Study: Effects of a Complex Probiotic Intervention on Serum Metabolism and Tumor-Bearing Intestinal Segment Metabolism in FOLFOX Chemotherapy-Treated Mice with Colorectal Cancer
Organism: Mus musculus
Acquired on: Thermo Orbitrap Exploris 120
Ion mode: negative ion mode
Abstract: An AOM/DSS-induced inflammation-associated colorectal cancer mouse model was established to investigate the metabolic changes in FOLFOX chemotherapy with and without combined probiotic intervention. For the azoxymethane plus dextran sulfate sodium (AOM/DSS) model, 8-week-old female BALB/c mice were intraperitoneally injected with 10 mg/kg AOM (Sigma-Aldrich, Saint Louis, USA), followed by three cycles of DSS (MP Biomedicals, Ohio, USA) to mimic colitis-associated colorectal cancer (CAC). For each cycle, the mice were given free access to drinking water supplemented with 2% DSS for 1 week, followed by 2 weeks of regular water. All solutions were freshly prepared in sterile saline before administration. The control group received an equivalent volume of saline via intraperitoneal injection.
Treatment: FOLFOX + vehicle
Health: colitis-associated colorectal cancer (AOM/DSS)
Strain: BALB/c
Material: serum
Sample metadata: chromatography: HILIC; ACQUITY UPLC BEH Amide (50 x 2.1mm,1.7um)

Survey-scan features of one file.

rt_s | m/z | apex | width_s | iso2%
40 | 130.087 | 2.5e5 | 12 | -
40 | 105.019 | 2.3e5 | 7 | -
41 | 898.576 | 2.0e6 | 5 | -
41 | 355.087 | 1.7e6 | 5 | -
41 | 984.624 | 1.6e6 | 3 | -
41 | 281.050 | 1.4e6 | 7 | -
41 | 250.111 | 1.2e6 | 5 | -
41 | 299.076 | 1.1e6 | 5 | -
41 | 986.636 | 1.0e6 | 3 | -
41 | 369.299 | 8.0e5 | 4 | -
41 | 962.629 | 7.1e5 | 5 | -
41 | 942.579 | 6.8e5 | 5 | -
41 | 283.067 | 5.9e5 | 33 | -
41 | 256.076 | 4.8e5 | 9 | -
41 | 509.322 | 4.6e5 | 3 | -
41 | 532.274 | 4.0e5 | 8 | -
41 | 349.102 | 3.1e5 | 3 | -
41 | 960.621 | 3.0e5 | 3 | -
41 | 910.600 | 3.0e5 | 4 | -
41 | 331.077 | 1.8e6 | 4 | -
41 | 263.043 | 1.7e6 | 4 | 33
41 | 290.062 | 1.0e6 | 6 | -
41 | 914.549 | 8.3e5 | 5 | -
41 | 337.149 | 7.3e5 | 5 | -
41 | 1012.656 | 6.3e5 | 3 | -
41 | 926.609 | 6.2e5 | 5 | -
41 | 296.061 | 6.2e5 | 6 | -
41 | 119.016 | 6.0e5 | 9 | -
41 | 161.045 | 5.7e5 | 48 | -
41 | 483.306 | 5.1e5 | 3 | -
41 | 185.017 | 3.7e5 | 5 | -
41 | 890.601 | 3.5e5 | 6 | -
41 | 857.514 | 3.4e5 | 8 | -
41 | 184.061 | 3.3e5 | 3 | -
41 | 259.190 | 3.1e5 | 7 | -
41 | 335.133 | 2.6e5 | 3 | -
41 | 124.971 | 2.3e5 | 12 | -
42 | 225.112 | 2.0e6 | 7 | -
42 | 187.133 | 1.2e6 | 5 | -
42 | 871.686 | 7.5e5 | 9 | -
42 | 247.133 | 4.1e5 | 3 | -
42 | 553.300 | 4.0e5 | 3 | -
42 | 403.159 | 3.3e5 | 5 | -
42 | 832.562 | 3.2e5 | 7 | -
42 | 435.221 | 3.0e5 | 4 | -
42 | 76.970 | 3.0e5 | 5 | -
42 | 309.069 | 2.9e5 | 3 | -
42 | 97.040 | 2.8e5 | 9 | -
42 | 191.001 | 2.4e5 | 5 | -
42 | 535.302 | 2.3e5 | 6 | -
42 | 856.565 | 2.0e5 | 5 | -
42 | 130.058 | 1.9e5 | 19 | -
42 | 789.505 | 1.8e5 | 9 | -
43 | 255.159 | 1.2e6 | 7 | -
43 | 531.271 | 1.1e6 | 14 | -
43 | 270.170 | 9.6e5 | 7 | -
43 | 215.013 | 9.5e5 | 11 | -
43 | 375.252 | 9.4e5 | 4 | -
43 | 172.957 | 7.8e5 | 7 | -
43 | 448.206 | 6.6e5 | 9 | -
43 | 901.541 | 5.5e5 | 25 | -
43 | 191.072 | 4.5e5 | 3 | -
43 | 297.065 | 2.8e5 | 3 | -
43 | 91.040 | 2.6e5 | 3 | -
43 | 894.621 | 2.6e5 | 4 | -
43 | 337.235 | 2.3e5 | 7 | -
43 | 172.990 | 2.3e5 | 5 | -
43 | 226.986 | 2.2e5 | 29 | -
43 | 237.006 | 1.5e5 | 4 | -
43 | 116.928 | 1.3e6 | 16 | -
43 | 155.001 | 6.9e5 | 31 | -
43 | 511.303 | 5.0e5 | 7 | -
43 | 309.118 | 4.9e5 | 7 | -
43 | 151.061 | 4.5e5 | 4 | -
43 | 190.035 | 4.3e5 | 13 | -
43 | 232.924 | 4.1e5 | 5 | -
43 | 439.232 | 3.4e5 | 6 | -
43 | 869.671 | 2.5e5 | 6 | -
43 | 250.967 | 2.4e5 | 4 | -
43 | 867.546 | 2.3e5 | 14 | -
43 | 88.004 | 2.2e5 | 9 | -
43 | 117.928 | 2.2e5 | 28 | -
43 | 420.223 | 2.1e5 | 3 | -
43 | 765.455 | 1.6e5 | 15 | -
43 | 831.500 | 1.6e5 | 13 | -
44 | 180.033 | 1.0e6 | 11 | -
44 | 91.055 | 7.9e5 | 6 | -
44 | 313.092 | 5.7e5 | 5 | -
44 | 135.045 | 4.4e5 | 5 | -
44 | 974.613 | 2.4e5 | 3 | -
44 | 753.454 | 2.1e5 | 17 | -
44 | 267.071 | 2.0e5 | 14 | -
44 | 139.026 | 1.8e5 | 4 | -
44 | 223.027 | 1.6e5 | 9 | -
45 | 140.010 | 1.9e6 | 5 | -
45 | 315.082 | 6.7e5 | 3 | -
45 | 183.015 | 5.1e5 | 5 | -
45 | 97.004 | 4.4e5 | 4 | -
45 | 172.036 | 3.9e5 | 4 | -
45 | 972.602 | 2.5e5 | 3 | -
45 | 465.302 | 1.8e5 | 12 | -
45 | 537.287 | 6.7e5 | 4 | -
45 | 751.440 | 4.3e5 | 15 | -
45 | 261.052 | 3.6e5 | 4 | -
45 | 249.062 | 3.1e5 | 4 | -
45 | 127.001 | 3.1e5 | 12 | -
45 | 355.284 | 1.8e5 | 3 | -
45 | 858.580 | 1.7e5 | 9 | -
45 | 942.543 | 1.5e5 | 6 | -
46 | 896.598 | 6.8e5 | 10 | -
46 | 211.133 | 5.1e5 | 5 | -
46 | 778.534 | 2.5e5 | 9 | -
46 | 215.041 | 2.3e5 | 5 | -
46 | 843.548 | 2.2e5 | 11 | -
46 | 281.138 | 2.1e5 | 3 | -
46 | 93.841 | 1.7e5 | 9 | -
46 | 850.598 | 1.6e5 | 14 | -
46 | 217.047 | 1.3e5 | 3 | -
46 | 325.201 | 1.3e5 | 10 | -
46 | 754.458 | 1.1e5 | 9 | -
46 | 94.065 | 1.0e5 | 5 | -
47 | 870.578 | 5.4e5 | 10 | -
47 | 926.565 | 2.3e5 | 8 | -
47 | 789.574 | 2.1e5 | 9 | -
47 | 323.018 | 1.3e5 | 7 | -
47 | 114.935 | 1.3e5 | 8 | -
47 | 367.097 | 1.0e5 | 5 | -
47 | 133.050 | 5.0e5 | 10 | -
47 | 483.271 | 4.8e5 | 19 | -
47 | 467.227 | 1.6e5 | 5 | -
47 | 777.455 | 1.5e5 | 15 | -
47 | 971.542 | 1.0e5 | 5 | -
47 | 931.564 | 9.9e4 | 5 | -
48 | 218.045 | 9.1e5 | 15 | -
48 | 874.611 | 8.9e5 | 11 | 18
48 | 137.035 | 4.5e5 | 4 | -
48 | 897.602 | 3.3e5 | 10 | -
48 | 315.216 | 3.3e5 | 5 | -
48 | 261.024 | 2.0e5 | 11 | -
48 | 235.045 | 1.5e5 | 9 | -
48 | 955.564 | 1.4e5 | 5 | -
48 | 835.585 | 1.2e5 | 9 | -
48 | 998.571 | 1.1e5 | 7 | -
49 | 892.562 | 6.7e5 | 9 | -
49 | 868.564 | 5.9e5 | 9 | -
49 | 397.013 | 2.6e5 | 5 | -
49 | 752.443 | 2.4e5 | 14 | -
49 | 236.004 | 2.1e5 | 18 | -
49 | 412.987 | 2.0e5 | 4 | -
49 | 445.295 | 1.9e5 | 5 | -
49 | 1044.574 | 1.5e5 | 3 | -
49 | 807.515 | 1.3e5 | 7 | -
49 | 96.020 | 1.3e5 | 4 | -
49 | 157.050 | 1.2e5 | 8 | -
49 | 371.993 | 1.1e5 | 3 | -
49 | 790.575 | 1.1e5 | 5 | -
49 | 387.966 | 1.0e5 | 4 | -
49 | 383.290 | 1.0e5 | 4 | -
49 | 280.066 | 1.5e6 | 11 | -
49 | 239.091 | 5.9e5 | 4 | -
49 | 278.051 | 5.1e5 | 11 | -
49 | 207.059 | 4.4e5 | 5 | -
49 | 171.052 | 3.4e5 | 3 | -
49 | 920.597 | 3.2e5 | 10 | -
49 | 253.030 | 2.9e5 | 21 | -
49 | 417.139 | 2.5e5 | 5 | -
49 | 956.577 | 2.1e5 | 7 | -
49 | 386.080 | 2.1e5 | 5 | -
49 | 165.019 | 1.9e5 | 15 | -
49 | 970.535 | 1.6e5 | 7 | -
49 | 491.372 | 1.6e5 | 7 | -
49 | 153.055 | 1.5e5 | 3 | -
49 | 162.939 | 1.4e5 | 9 | -
49 | 930.562 | 1.2e5 | 7 | -
49 | 103.956 | 1.2e5 | 9 | -
49 | 265.074 | 9.4e4 | 7 | -
50 | 169.011 | 1.6e6 | 17 | -
50 | 369.227 | 1.6e6 | 5 | -
50 | 341.268 | 1.3e6 | 3 | -
50 | 359.188 | 6.3e5 | 3 | -
50 | 321.136 | 6.2e5 | 4 | -
50 | 171.986 | 5.2e5 | 9 | -
50 | 375.180 | 2.6e5 | 21 | -
50 | 783.515 | 2.4e5 | 20 | -
50 | 363.072 | 2.4e5 | 19 | -
50 | 982.596 | 1.9e5 | 9 | -
50 | 187.959 | 1.8e5 | 12 | -
50 | 293.050 | 1.5e5 | 11 | -
50 | 250.056 | 1.2e5 | 8 | -
50 | 243.159 | 1.1e5 | 3 | -
50 | 349.201 | 1.1e5 | 7 | -
50 | 493.388 | 9.8e4 | 3 | -
50 | 145.086 | 9.0e4 | 4 | -
50 | 234.961 | 8.2e4 | 4 | -
51 | 173.118 | 1.1e6 | 7 | -
51 | 146.965 | 1.1e6 | 9 | -
51 | 339.253 | 1.0e6 | 3 | -
51 | 255.046 | 9.9e5 | 23 | -
51 | 367.211 | 7.9e5 | 9 | -
51 | 331.190 | 7.2e5 | 3 | -
51 | 112.015 | 4.9e5 | 5 | -
51 | 195.087 | 4.7e5 | 5 | -
51 | 254.014 | 4.5e5 | 20 | -
51 | 353.232 | 4.4e5 | 7 | -
51 | 184.985 | 3.9e5 | 13 | -
51 | 143.071 | 3.4e5 | 3 | -
51 | 135.066 | 3.3e5 | 5 | -
51 | 432.223 | 2.0e5 | 9 | -
51 | 155.020 | 2.0e5 | 4 | -
51 | 322.977 | 1.6e5 | 7 | -
51 | 430.207 | 1.6e5 | 8 | -
51 | 595.492 | 1.6e5 | 5 | -
51 | 93.034 | 1.4e5 | 5 | -
51 | 432.975 | 1.3e5 | 4 | -
51 | 295.066 | 1.2e5 | 6 | -
51 | 144.967 | 1.1e5 | 7 | -
51 | 467.372 | 1.0e5 | 5 | -
51 | 362.076 | 9.3e4 | 5 | -
51 | 212.980 | 1.2e6 | 9 | 10
51 | 170.996 | 1.0e6 | 7 | -
51 | 240.035 | 8.7e5 | 27 | -
51 | 329.232 | 5.9e5 | 7 | -
51 | 325.237 | 5.8e5 | 2 | -
51 | 174.055 | 5.2e5 | 3 | -
51 | 899.680 | 3.7e5 | 11 | 33
51 | 272.992 | 3.6e5 | 10 | -
51 | 300.986 | 3.1e5 | 6 | -
51 | 319.121 | 2.9e5 | 4 | -
51 | 307.004 | 2.7e5 | 7 | -
51 | 227.091 | 2.7e5 | 2 | -
51 | 271.154 | 1.2e5 | 5 | -
52 | 257.175 | 1.2e6 | 3 | -
52 | 228.159 | 7.8e5 | 3 | -
52 | 244.997 | 5.5e5 | 16 | -
52 | 327.253 | 4.3e5 | 3 | -
52 | 365.088 | 2.7e5 | 11 | -
52 | 299.185 | 2.3e5 | 3 | -
52 | 345.093 | 1.5e5 | 3 | -
52 | 897.665 | 1.1e5 | 8 | -
53 | 200.128 | 6.4e5 | 18 | -
53 | 377.195 | 2.4e5 | 15 | -
53 | 281.069 | 1.5e5 | 11 | -
53 | 114.935 | 1.1e5 | 14 | -
53 | 259.190 | 3.8e5 | 4 | -
53 | 361.113 | 3.6e5 | 5 | -
53 | 301.092 | 3.5e5 | 5 | -
53 | 417.025 | 3.1e5 | 4 | -
53 | 389.107 | 3.1e5 | 4 | -
53 | 902.544 | 2.9e5 | 25 | -
53 | 208.028 | 2.8e5 | 10 | -
53 | 433.001 | 2.6e5 | 5 | -
53 | 591.351 | 2.5e5 | 15 | -
53 | 257.076 | 2.2e5 | 5 | -
53 | 324.064 | 1.9e5 | 9 | -
53 | 229.019 | 1.4e5 | 11 | -
53 | 287.185 | 1.2e5 | 3 | -
53 | 417.320 | 1.1e5 | 15 | -
53 | 95.025 | 9.9e4 | 6 | -
54 | 210.043 | 1.4e6 | 12 | -
54 | 116.928 | 1.3e6 | 17 | -
54 | 479.299 | 2.7e5 | 3 | -
54 | 294.928 | 1.8e5 | 9 | -
54 | 411.009 | 1.4e5 | 5 | -
54 | 254.067 | 1.3e5 | 7 | -
54 | 157.036 | 1.1e5 | 3 | -
54 | 393.048 | 1.1e5 | 13 | -
55 | 956.604 | 1.5e6 | 6 | 18
55 | 391.284 | 1.1e6 | 3 | -
55 | 244.975 | 8.2e5 | 7 | -
55 | 297.982 | 6.7e5 | 8 | -
55 | 543.022 | 5.5e5 | 6 | -
55 | 1006.620 | 3.8e5 | 6 | 34
55 | 569.331 | 3.1e5 | 3 | -
55 | 232.027 | 1.6e5 | 5 | -
55 | 106.041 | 1.6e5 | 20 | -
55 | 162.982 | 1.4e5 | 28 | -
55 | 861.545 | 1.3e5 | 21 | -
55 | 887.557 | 1.3e5 | 21 | -
55 | 118.992 | 1.2e5 | 25 | -
55 | 521.031 | 1.1e5 | 3 | -
55 | 146.024 | 1.0e5 | 7 | -
55 | 896.527 | 9.7e4 | 11 | -
55 | 154.025 | 1.9e6 | 7 | -
55 | 982.621 | 1.7e6 | 6 | -
55 | 237.061 | 1.5e6 | 14 | -
55 | 323.002 | 8.0e5 | 7 | -
55 | 502.028 | 7.6e5 | 6 | -
55 | 206.012 | 5.5e5 | 36 | -
55 | 527.048 | 5.3e5 | 5 | -
55 | 978.588 | 4.5e5 | 6 | -
55 | 1002.589 | 4.2e5 | 7 | 35
55 | 139.001 | 3.8e5 | 7 | -
55 | 285.963 | 3.8e5 | 6 | -
55 | 121.999 | 3.6e5 | 7 | -
55 | 980.602 | 3.1e5 | 6 | -
55 | 930.590 | 2.9e5 | 5 | -
55 | 335.077 | 2.7e5 | 9 | -
55 | 127.014 | 2.2e5 | 7 | -
55 | 753.996 | 1.8e5 | 5 | -
55 | 296.956 | 1.8e5 | 5 | -
55 | 350.088 | 1.6e5 | 6 | -
55 | 641.089 | 1.5e5 | 22 | -
55 | 377.052 | 1.5e5 | 8 | -
55 | 1174.611 | 1.4e5 | 3 | -
55 | 407.979 | 1.4e5 | 6 | -
55 | 296.926 | 1.3e5 | 9 | -
55 | 683.098 | 1.3e5 | 23 | -
55 | 225.026 | 1.2e5 | 6 | -
55 | 339.057 | 1.0e5 | 3 | -
55 | 358.006 | 8.7e4 | 6 | -
56 | 282.008 | 2.0e6 | 8 | -
56 | 637.071 | 1.9e6 | 4 | -
56 | 518.002 | 1.3e6 | 6 | -
56 | 669.019 | 8.4e5 | 5 | 19
56 | 279.034 | 6.8e5 | 10 | -
56 | 533.976 | 5.5e5 | 6 | -
56 | 281.088 | 3.7e5 | 7 | -
56 | 889.039 | 3.3e5 | 3 | -
56 | 1009.703 | 2.9e5 | 7 | -
56 | 873.065 | 2.9e5 | 4 | -
56 | 738.022 | 2.8e5 | 5 | -
56 | 618.953 | 2.7e5 | 5 | -
56 | 899.593 | 2.3e5 | 7 | -
56 | 440.060 | 2.1e5 | 8 | -
56 | 1030.620 | 1.8e5 | 7 | -
56 | 254.989 | 1.7e5 | 9 | -
56 | 456.990 | 1.6e5 | 5 | -
56 | 411.038 | 1.4e5 | 5 | -
56 | 349.057 | 1.3e5 | 8 | -
56 | 248.972 | 1.1e5 | 15 | -
56 | 167.020 | 1.1e5 | 3 | -
56 | 331.247 | 1.0e5 | 3 | -
56 | 283.255 | 9.9e4 | 5 | -
56 | 882.545 | 9.8e4 | 5 | -
56 | 511.165 | 8.9e4 | 5 | -
57 | 240.017 | 1.9e5 | 12 | -
57 | 558.996 | 1.8e5 | 5 | -
57 | 246.980 | 1.7e5 | 55 | -
57 | 138.019 | 1.6e5 | 26 | -
57 | 287.961 | 1.5e5 | 5 | -
57 | 296.984 | 1.2e5 | 6 | -
57 | 561.254 | 1.2e5 | 5 | -
57 | 515.027 | 1.1e5 | 4 | -
57 | 786.505 | 1.0e5 | 14 | -
57 | 660.080 | 1.0e5 | 4 | -
57 | 143.107 | 9.9e4 | 4 | -
57 | 295.007 | 9.6e4 | 7 | -
57 | 398.933 | 8.8e4 | 5 | -
57 | 617.271 | 6.3e5 | 17 | -
57 | 424.086 | 4.0e5 | 7 | -
57 | 149.027 | 3.0e5 | 14 | -
57 | 109.040 | 2.3e5 | 19 | -
57 | 602.979 | 2.1e5 | 7 | -
57 | 579.265 | 1.7e5 | 5 | -
57 | 382.959 | 1.5e5 | 11 | -
57 | 578.376 | 1.4e5 | 21 | -
57 | 355.019 | 1.4e5 | 8 | -
57 | 860.534 | 1.3e5 | 23 | -
57 | 128.046 | 1.2e5 | 7 | -
57 | 899.530 | 1.2e5 | 17 | -
57 | 499.245 | 1.2e5 | 14 | -
57 | 192.050 | 1.1e5 | 3 | -
57 | 593.271 | 1.1e5 | 13 | -
58 | 137.986 | 8.4e5 | 24 | -
58 | 201.025 | 3.2e5 | 19 | -
58 | 900.593 | 1.1e5 | 11 | -
58 | 297.242 | 1.1e5 | 15 | -
58 | 95.025 | 1.1e5 | 11 | -
58 | 330.037 | 1.0e5 | 6 | -
58 | 124.040 | 8.3e4 | 11 | -
58 | 257.238 | 7.8e4 | 10 | -
59 | 325.183 | 3.3e5 | 33 | -
59 | 186.987 | 2.4e5 | 9 | -
59 | 847.626 | 2.2e5 | 14 | -
59 | 314.063 | 2.1e5 | 13 | -
59 | 583.223 | 2.0e5 | 6 | -
59 | 366.985 | 1.7e5 | 10 | -
59 | 514.322 | 1.3e5 | 12 | -
59 | 116.071 | 1.1e5 | 13 | -
59 | 206.048 | 1.0e5 | 10 | -
59 | 112.051 | 1.0e5 | 15 | -
59 | 128.035 | 9.6e4 | 15 | -
59 | 285.062 | 9.4e4 | 10 | -
59 | 863.562 | 9.1e4 | 7 | -
59 | 601.409 | 8.9e4 | 11 | -
59 | 162.055 | 8.7e4 | 8 | -
59 | 794.586 | 8.4e4 | 5 | -
59 | 202.071 | 8.1e5 | 6 | -
59 | 577.373 | 3.2e5 | 21 | -
59 | 337.075 | 2.5e5 | 7 | -
59 | 341.109 | 2.0e5 | 5 | -
59 | 290.087 | 1.7e5 | 4 | -
59 | 473.201 | 1.3e5 | 3 | -
59 | 380.173 | 1.2e5 | 23 | -
59 | 262.092 | 1.2e5 | 3 | -
59 | 335.220 | 1.0e5 | 8 | -
59 | 775.545 | 9.8e4 | 13 | -
59 | 483.910 | 9.6e4 | 5 | -
59 | 914.550 | 8.9e4 | 8 | -
59 | 281.078 | 6.6e4 | 4 | -
